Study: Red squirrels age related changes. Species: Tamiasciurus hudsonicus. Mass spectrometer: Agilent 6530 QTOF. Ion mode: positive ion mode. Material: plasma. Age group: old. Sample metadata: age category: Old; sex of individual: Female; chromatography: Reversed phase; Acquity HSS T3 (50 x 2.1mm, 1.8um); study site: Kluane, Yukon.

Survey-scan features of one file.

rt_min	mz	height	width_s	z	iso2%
21.96	457.294	1.5e4	3	1	-
21.96	141.959	1.4e4	11	-	-
21.96	453.300	8.6e3	3	1	-
21.96	351.253	6.4e3	4	-	-
21.96	345.239	6.0e3	3	-	-
21.96	228.232	3.3e3	3	-	-
21.97	307.229	9.5e3	3	-	-
21.97	375.250	9.5e3	3	-	-
21.97	295.226	6.8e3	4	-	-
21.97	454.386	6.4e3	3	-	-
21.97	116.986	6.1e3	4	-	-
21.97	167.013	5.5e3	4	-	-
21.97	435.306	4.6e3	3	-	-
21.97	503.330	4.6e3	5	-	-
21.97	126.985	4.0e3	5	-	-
21.97	182.983	3.9e3	11	-	-
21.97	416.370	3.9e3	3	-	-
21.97	293.215	3.4e3	3	-	-
21.97	475.305	3.2e3	6	-	-
21.98	266.640	2.3e4	4	2	-
21.98	279.232	1.8e4	4	-	-
21.98	317.210	1.4e4	3	1	-
21.98	277.216	6.4e3	3	-	-
21.98	275.627	4.0e3	3	-	-
22.00	526.312	9.7e3	4	1	-
22.00	526.806	5.2e3	3	-	-
22.00	600.282	4.6e3	5	1	54
22.00	427.764	4.1e3	4	2	-
22.00	976.621	3.3e3	4	1	-
22.00	604.293	6.7e3	3	1	-
22.00	287.134	4.9e3	4	-	-
22.00	610.308	4.1e3	3	-	-
22.00	785.970	4.0e3	3	2	-
22.00	270.280	3.6e3	3	-	-
22.01	288.634	2.3e4	4	2	-
22.01	798.978	2.0e4	2	2	-
22.01	801.985	1.6e4	3	2	-
22.01	548.306	1.5e4	3	-	-
22.01	287.634	1.3e4	3	2	-
22.01	289.632	9.9e3	4	1	-
22.01	548.801	9.2e3	3	2	-
22.01	546.797	5.4e3	3	-	-
22.01	558.297	5.3e3	4	2	-
22.01	452.286	3.5e3	3	-	-
22.01	240.100	3.4e3	5	-	-
22.02	184.073	7.0e3	4	-	-
22.02	540.814	3.9e3	3	-	-
22.03	551.313	1.3e4	3	2	-
22.03	997.624	9.8e3	3	1	-
22.03	810.973	6.0e3	3	2	-
22.03	559.298	4.7e3	3	2	-
22.03	779.970	4.5e3	2	2	-
22.03	813.981	4.4e3	3	2	-
22.03	560.798	3.3e3	4	1	-
22.03	528.296	3.3e3	3	-	-
22.04	532.313	5.3e3	2	-	-
22.04	560.304	4.5e3	5	-	-
22.04	487.323	4.3e3	5	1	-
22.04	963.635	4.1e3	2	-	-
22.04	290.137	4.1e3	5	-	-
22.04	529.294	4.0e3	2	-	-
22.05	287.236	2.1e4	5	1	-
22.05	260.640	1.9e4	4	2	-
22.05	501.287	9.2e3	3	-	-
22.05	300.634	7.4e3	3	2	-
22.05	563.311	5.5e3	3	2	-
22.05	592.354	3.8e3	4	-	-
22.05	337.266	3.7e3	2	-	-
22.05	287.237	2.1e4	4	1	-
22.05	590.322	1.8e4	3	1	-
22.05	382.272	1.2e4	5	1	-
22.05	258.623	8.4e3	4	2	-
22.05	641.403	8.1e3	3	1	-
22.05	303.647	6.3e3	3	-	-
22.05	361.238	4.9e3	6	-	-
22.05	531.337	4.4e3	7	-	-
22.06	347.222	1.3e4	3	-	-
22.06	349.237	7.1e3	4	-	-
22.06	380.332	3.9e3	6	-	-
22.06	454.330	3.9e3	4	-	-
22.06	585.340	3.4e3	4	-	-
22.07	524.277	1.6e4	2	-	-
22.07	270.624	7.5e3	3	2	-
22.07	397.240	7.0e3	3	-	-
22.07	525.287	4.7e3	3	-	-
22.07	820.529	4.5e3	3	1	-
22.07	363.294	4.2e3	3	-	-
22.07	491.310	3.6e3	4	-	-
22.07	282.624	3.5e3	2	-	-
22.07	380.336	3.4e3	4	-	-
22.08	329.212	1.8e4	4	-	-
22.08	307.230	9.7e3	5	1	40
22.08	145.955	9.3e3	11	-	-
22.08	186.981	8.3e3	11	-	-
22.08	99.969	8.1e3	11	-	-
22.08	257.212	4.9e3	3	-	-
22.08	158.999	4.0e3	10	-	-
22.08	367.155	3.6e3	5	-	-
22.09	331.228	8.8e3	3	-	-
22.09	328.320	8.5e3	3	-	-
22.09	140.994	7.3e3	11	-	-
22.09	431.309	6.1e3	5	-	-
22.09	399.254	4.2e3	3	-	-
22.09	329.318	4.0e3	4	-	-
22.09	566.836	3.3e3	3	-	-
22.10	246.185	1.6e4	2	-	-
22.10	311.257	1.5e4	3	-	-
22.10	424.363	1.2e4	5	1	-
22.10	189.620	1.0e4	3	-	-
22.10	407.335	8.3e3	5	1	-
22.10	353.202	6.5e3	2	-	-
22.10	169.107	5.6e3	3	-	-
22.10	588.349	5.4e3	3	2	-
22.10	398.360	5.2e3	3	-	-
22.10	459.309	4.7e3	4	-	-
22.10	530.319	4.3e3	4	-	-
22.10	239.153	3.4e3	4	-	-
22.10	101.965	3.3e3	5	-	-
22.10	451.361	1.2e4	3	-	-
22.10	313.273	1.0e4	2	-	-
22.10	508.338	1.0e4	4	-	-
22.10	684.406	4.4e3	3	1	-
22.10	866.515	4.4e3	6	1	-
22.10	245.159	4.2e3	3	-	-
22.10	632.379	4.2e3	2	1	-
22.10	610.864	3.7e3	3	-	-
22.10	846.542	3.5e3	8	-	-
22.10	844.527	3.4e3	11	-	-
22.11	512.416	1.7e4	3	-	-
22.11	428.772	1.5e4	2	-	-
22.11	864.508	5.8e3	9	-	-
22.11	862.526	3.9e3	10	1	-
22.11	676.399	3.7e3	4	1	-
22.12	288.634	2.1e4	2	2	-
22.12	801.985	1.4e4	2	2	-
22.12	287.633	9.2e3	2	2	-
22.12	289.632	9.1e3	3	-	-
22.12	546.801	5.8e3	3	-	-
22.12	287.132	4.7e3	2	-	-
22.12	806.465	3.6e3	3	-	-
22.13	807.963	1.3e4	3	2	-
22.13	429.779	1.2e4	6	-	-
22.13	806.960	6.3e3	4	2	-
22.13	547.801	5.1e3	4	-	-
22.14	810.976	9.2e3	5	2	-
22.15	819.963	3.7e3	4	2	-
22.16	265.253	1.4e4	5	1	-
22.16	551.813	9.1e3	6	2	-
22.16	560.300	5.7e3	7	2	-
22.17	561.397	1.7e4	6	1	12
22.17	563.311	4.6e3	6	2	-
22.17	556.439	4.4e3	7	-	-
22.17	801.979	3.9e3	4	-	-
22.18	955.578	1.0e4	3	1	-
22.18	605.422	8.6e3	4	1	-
22.18	979.583	7.6e3	3	1	22
22.18	530.789	4.2e3	6	-	-
22.19	524.282	1.6e4	3	1	-
22.19	399.220	1.3e4	4	1	-
22.19	995.613	1.1e4	3	1	-
22.19	377.238	1.1e4	3	-	-
22.19	291.648	8.3e3	5	2	-
22.19	786.977	7.4e3	4	2	-
22.19	777.969	6.5e3	3	1	-
22.19	789.974	5.9e3	3	1	-
22.19	184.073	5.5e3	4	-	-
22.19	398.222	4.4e3	7	-	-
22.19	530.795	4.0e3	5	-	-
22.20	515.313	1.0e4	2	-	-
22.20	534.352	9.8e3	3	-	-
22.20	570.351	9.5e3	5	-	-
22.20	536.304	7.2e3	4	2	-
22.20	774.976	7.0e3	3	2	-
22.20	417.782	6.5e3	3	2	-
22.20	994.671	5.3e3	3	-	-
22.20	537.300	5.0e3	3	2	-
22.20	258.623	4.9e3	6	-	-
22.20	535.329	4.6e3	3	-	-
22.20	516.307	4.2e3	3	-	-
22.20	649.449	3.9e3	3	-	-
22.20	339.224	3.6e3	7	-	-
22.20	668.414	7.6e3	4	1	-
22.20	297.148	4.5e3	3	-	-
22.20	556.334	4.0e3	6	-	-
22.20	240.102	3.4e3	3	-	-
22.21	454.294	1.5e4	3	1	-
22.21	463.305	1.1e4	4	1	-
22.21	666.398	6.3e3	8	1	-
22.21	846.545	4.7e3	5	1	-
22.21	690.401	4.4e3	7	-	-
22.22	373.235	6.6e3	4	-	-
22.22	718.428	6.1e3	6	1	-
22.22	476.276	5.4e3	2	-	-
22.22	808.449	5.4e3	3	1	-
22.22	844.530	5.2e3	7	1	-
22.22	868.535	3.8e3	6	1	-
22.22	475.759	3.7e3	2	-	-
22.22	216.093	3.4e3	3	-	-
22.22	395.232	3.3e3	2	-	-
22.23	410.258	1.5e4	3	1	-
